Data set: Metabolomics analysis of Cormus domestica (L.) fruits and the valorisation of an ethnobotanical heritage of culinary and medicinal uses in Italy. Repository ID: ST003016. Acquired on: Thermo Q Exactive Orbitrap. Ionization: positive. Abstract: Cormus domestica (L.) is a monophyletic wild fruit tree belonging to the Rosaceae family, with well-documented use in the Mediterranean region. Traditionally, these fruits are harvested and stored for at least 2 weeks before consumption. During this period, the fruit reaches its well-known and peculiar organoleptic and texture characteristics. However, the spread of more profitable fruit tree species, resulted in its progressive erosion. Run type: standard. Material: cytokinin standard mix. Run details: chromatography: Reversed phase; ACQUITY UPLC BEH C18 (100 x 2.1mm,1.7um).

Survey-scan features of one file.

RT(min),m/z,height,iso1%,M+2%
10.28,341.2660,1.0e7,20,2
10.29,149.0120,7.2e7,-,-
10.29,116.9858,6.3e7,-,-
10.29,385.2921,1.3e7,23,3
10.30,429.3184,1.3e7,22,3
10.30,468.3892,3.2e6,26,-
10.30,424.3629,2.8e6,22,-
10.30,473.3445,8.5e6,27,5
10.31,517.3707,4.8e6,29,6
10.31,561.3970,3.1e6,32,-
10.32,133.0345,2.5e7,-,-
10.33,512.4154,2.8e6,28,-
10.36,313.1772,3.5e6,21,-
10.36,116.9858,6.3e7,-,-
10.36,333.2398,1.4e7,20,-
10.38,253.2136,5.3e6,16,-
10.38,367.2817,9.4e6,22,-
10.39,172.9786,2.8e7,-,-
10.40,90.9766,1.3e7,-,-
10.41,297.2399,1.6e7,17,-
10.41,335.2555,1.6e7,20,3
10.41,315.2528,2.9e6,19,-
10.42,341.2660,7.9e6,19,-
10.42,133.0345,2.5e7,-,-
10.42,385.2921,3.9e6,26,-
10.43,116.9858,6.6e7,-,-
10.45,357.2034,4.3e6,21,-
10.45,337.2347,1.7e7,18,2
10.45,90.9765,1.3e7,-,-
10.48,311.2555,1.1e7,18,-
10.49,116.9858,6.4e7,-,-
10.50,355.2817,2.3e7,20,3
10.50,399.3079,2.5e7,24,3
10.50,438.3786,4.2e6,26,-
10.50,394.3525,3.9e6,24,-
10.51,443.3340,2.1e7,24,4
10.51,526.4310,4.4e6,29,6
10.51,482.4048,4.3e6,28,-
10.51,570.4572,2.7e6,31,-
10.51,487.3601,1.2e7,27,5
10.51,531.3864,7.4e6,30,5
10.51,575.4125,4.6e6,33,8
10.51,619.4388,3.1e6,33,-
10.54,337.2711,9.2e6,21,2
10.55,149.0120,7.8e7,-,-
10.57,87.0804,2.9e7,-,-
10.58,116.9858,6.4e7,-,-
10.65,116.9858,6.4e7,-,-
10.65,278.2453,7.3e6,19,-
10.65,256.2632,5.5e6,18,-
10.66,335.2554,1.0e7,20,-
10.68,325.2711,5.4e6,21,-
10.69,369.2973,1.3e7,22,3
10.69,501.3757,5.9e6,30,7
10.69,545.4019,3.7e6,32,-
10.70,413.3234,1.2e7,26,4
10.70,457.3495,9.6e6,29,5
10.72,304.2610,1.1e7,22,-
10.72,356.2792,8.4e6,21,-
10.72,361.2346,7.6e6,19,-
10.72,282.2790,6.1e6,21,-
10.72,249.1847,5.4e6,19,-
10.73,87.0804,3.4e7,-,-
10.76,116.9858,6.6e7,-,-
10.76,353.2660,2.2e7,20,2
10.79,116.9858,6.6e7,-,-
10.79,87.0804,3.6e7,-,-
10.80,249.1847,6.7e6,18,-
10.80,361.2346,4.9e6,22,-
10.80,356.2790,2.9e6,21,-
10.82,116.9858,6.5e7,-,-
10.82,379.2816,2.1e7,24,3
10.83,87.0804,3.7e7,-,-
10.83,325.2711,2.6e6,17,-
10.86,87.0804,4.0e7,-,-
10.87,87.0804,3.2e7,-,-
10.89,149.0120,8.7e7,-,-
10.89,133.0345,3.0e7,-,-
10.90,116.9858,7.0e7,-,-
10.92,494.5656,1.9e7,39,6
10.94,116.9858,6.6e7,-,-
10.95,149.0120,7.4e7,-,-
10.96,413.3023,1.1e7,28,4
10.96,647.5694,1.2e7,42,9
10.97,87.0804,4.6e7,-,-
10.98,87.0804,4.1e7,-,-
10.99,149.0120,8.1e7,-,-
10.99,133.0344,3.0e7,-,-
10.99,90.9766,2.1e7,-,-
11.00,116.9858,6.9e7,-,-
11.00,306.2766,2.9e6,18,-
11.03,429.2397,1.2e7,27,8
11.03,413.2662,5.1e8,26,4
11.03,391.2845,1.8e8,26,-
11.03,803.5429,6.1e7,53,15
11.03,87.0804,5.0e7,-,-
11.03,450.3574,3.2e7,31,5
11.03,149.0231,2.8e7,10,-
11.03,436.3418,2.3e7,29,5
11.03,75.0440,1.2e7,-,-
